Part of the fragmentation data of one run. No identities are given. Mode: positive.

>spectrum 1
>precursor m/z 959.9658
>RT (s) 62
mz         intensity
=====================
341.352    7
638.410    8
787.648    8
801.144    10
811.130    7
818.037    8
823.094    9
851.103    8
908.040    8
959.965    100
$$$$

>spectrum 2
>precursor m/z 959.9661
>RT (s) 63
mz         intensity
=====================
347.183    7
377.891    6
708.671    5
736.345    6
769.112    5
781.543    6
851.759    5
886.612    5
959.965    100
$$$$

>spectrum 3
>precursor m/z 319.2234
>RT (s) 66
mz         intensity
=====================
117.923    10
156.026    8
157.186    10
162.972    100
163.977    18
180.986    25
198.993    9
240.988    59
289.921    10
319.227    11
$$$$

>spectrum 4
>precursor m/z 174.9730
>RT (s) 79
mz         intensity
=====================
97.995     45
107.000    88
107.999    15
116.006    100
125.011    16
137.001    38
146.007    45
147.006    9
156.964    10
174.973    21
$$$$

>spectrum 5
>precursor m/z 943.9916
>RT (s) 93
mz         intensity
=====================
101.004    8
680.214    8
684.357    7
733.647    7
798.782    7
827.634    10
832.250    9
859.059    9
860.156    8
943.989    100
$$$$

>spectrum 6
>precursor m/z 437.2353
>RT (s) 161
mz         intensity
=====================
144.912    5
147.023    5
161.060    5
222.901    5
314.845    5
340.887    5
361.914    6
394.845    5
401.251    5
437.237    100
$$$$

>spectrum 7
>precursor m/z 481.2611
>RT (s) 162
mz         intensity
=====================
124.079    8
230.002    8
233.173    7
267.236    7
319.104    7
364.451    7
404.498    8
450.899    8
464.211    11
481.259    100
$$$$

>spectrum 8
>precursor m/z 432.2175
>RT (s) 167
mz         intensity
=====================
127.131    6
216.121    8
245.077    6
249.795    6
317.201    6
361.036    8
399.124    7
429.175    7
430.244    13
432.217    100
$$$$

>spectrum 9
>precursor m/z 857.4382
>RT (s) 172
mz         intensity
=====================
369.234    8
431.210    8
432.217    100
433.222    26
434.225    19
446.196    10
447.196    11
448.208    27
449.220    16
450.218    11
$$$$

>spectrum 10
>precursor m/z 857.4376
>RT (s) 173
mz         intensity
=====================
338.216    7
431.043    6
432.219    100
433.224    30
434.210    9
446.195    20
448.212    64
449.212    9
450.209    11
696.657    5
$$$$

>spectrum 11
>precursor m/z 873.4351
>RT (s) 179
mz         intensity
=====================
338.206    10
369.226    9
382.233    9
431.208    9
432.217    32
433.222    11
446.209    9
448.212    100
449.213    11
462.207    10
$$$$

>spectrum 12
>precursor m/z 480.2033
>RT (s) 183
mz         intensity
=====================
159.078    7
202.123    9
283.165    14
295.156    8
301.181    22
308.111    7
400.246    8
464.209    7
478.213    9
480.201    100
$$$$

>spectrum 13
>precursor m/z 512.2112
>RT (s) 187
mz         intensity
=====================
107.026    10
130.081    10
131.084    9
147.081    14
186.994    9
269.138    19
290.117    14
400.248    28
510.202    11
512.207    100
$$$$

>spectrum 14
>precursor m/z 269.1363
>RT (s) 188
mz         intensity
=====================
131.088    7
164.103    7
165.114    15
180.102    8
181.995    8
182.014    7
233.164    8
249.144    7
267.159    12
269.137    100
$$$$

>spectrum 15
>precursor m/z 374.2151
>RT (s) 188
mz         intensity
=====================
149.098    14
157.104    9
169.101    13
194.100    10
211.066    9
245.136    13
353.172    12
358.219    100
359.223    36
374.213    37
$$$$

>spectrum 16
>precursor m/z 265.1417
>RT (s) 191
mz         intensity
=====================
170.122    6
175.113    5
189.068    6
197.073    5
203.107    5
247.133    7
263.127    10
263.163    6
263.202    8
265.143    100
$$$$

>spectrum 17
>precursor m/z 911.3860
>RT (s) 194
mz         intensity
=====================
386.197    10
450.212    12
464.184    43
465.194    10
467.178    12
470.197    100
471.200    16
486.170    11
909.488    14
911.378    76
$$$$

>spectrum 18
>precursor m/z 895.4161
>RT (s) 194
mz         intensity
=====================
448.226    15
450.198    11
464.177    29
465.172    20
465.200    13
470.196    100
471.197    62
472.208    38
480.157    12
492.234    11
$$$$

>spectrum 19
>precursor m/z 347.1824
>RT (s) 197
mz         intensity
=====================
172.120    10
181.145    10
203.118    10
232.141    9
273.204    10
303.156    16
329.180    10
345.167    10
345.248    10
347.182    100
$$$$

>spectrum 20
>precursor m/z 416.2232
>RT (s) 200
mz         intensity
=====================
91.055     8
122.057    8
200.120    8
230.098    8
293.081    7
300.146    7
345.142    7
396.208    10
414.215    38
416.223    100
$$$$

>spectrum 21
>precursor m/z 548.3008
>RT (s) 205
mz         intensity
=====================
202.121    15
284.159    16
287.165    20
398.234    21
448.213    23
466.226    100
467.223    24
468.219    30
546.288    67
548.300    82
$$$$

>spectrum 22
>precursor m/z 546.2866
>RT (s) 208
mz         intensity
=====================
257.140    8
303.197    10
368.229    10
398.228    16
448.210    13
466.223    37
467.233    18
468.145    11
468.224    10
546.282    100
$$$$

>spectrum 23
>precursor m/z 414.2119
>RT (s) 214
mz         intensity
=====================
119.087    13
167.038    14
177.048    13
194.104    13
309.100    15
337.139    14
369.179    23
396.212    20
412.188    14
414.216    100
$$$$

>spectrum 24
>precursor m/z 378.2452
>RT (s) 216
mz         intensity
=====================
143.046    11
190.101    11
194.097    12
210.150    10
283.197    14
344.214    14
358.228    22
360.237    11
376.231    92
378.243    100
$$$$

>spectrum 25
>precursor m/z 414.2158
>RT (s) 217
mz         intensity
=====================
153.089    9
159.076    8
187.116    8
231.913    9
317.155    8
365.204    12
396.205    18
397.198    9
400.653    10
414.212    100
$$$$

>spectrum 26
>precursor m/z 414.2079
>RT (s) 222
mz         intensity
=====================
158.101    9
186.923    9
207.086    9
272.106    8
280.136    10
319.207    12
371.184    11
372.190    10
396.202    19
414.207    100
$$$$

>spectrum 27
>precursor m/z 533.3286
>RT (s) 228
mz         intensity
=====================
145.060    9
148.077    9
235.049    9
253.023    9
321.188    9
398.234    9
413.661    9
486.427    12
531.232    10
533.330    100
$$$$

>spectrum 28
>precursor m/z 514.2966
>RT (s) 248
mz         intensity
=====================
174.087    2
269.159    1
366.242    6
367.239    3
380.198    1
416.221    6
417.227    2
419.212    1
437.189    1
514.296    100
$$$$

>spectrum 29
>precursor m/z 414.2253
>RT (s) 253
mz         intensity
=====================
114.046    11
203.008    10
227.101    14
300.162    12
333.175    11
364.174    10
369.167    69
370.176    21
397.200    13
414.224    100
$$$$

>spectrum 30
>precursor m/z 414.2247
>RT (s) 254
mz         intensity
=====================
143.051    9
300.114    9
327.193    8
330.140    11
357.678    9
369.169    28
370.170    13
396.214    36
397.210    9
414.225    100
$$$$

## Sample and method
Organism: Cyanobacteria
MS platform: maXis
Preparation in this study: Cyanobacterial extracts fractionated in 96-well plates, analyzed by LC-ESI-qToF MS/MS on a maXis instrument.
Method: LC-ESI-qToF MS/MS, maXis
Study: Cyanobacteria
Accession: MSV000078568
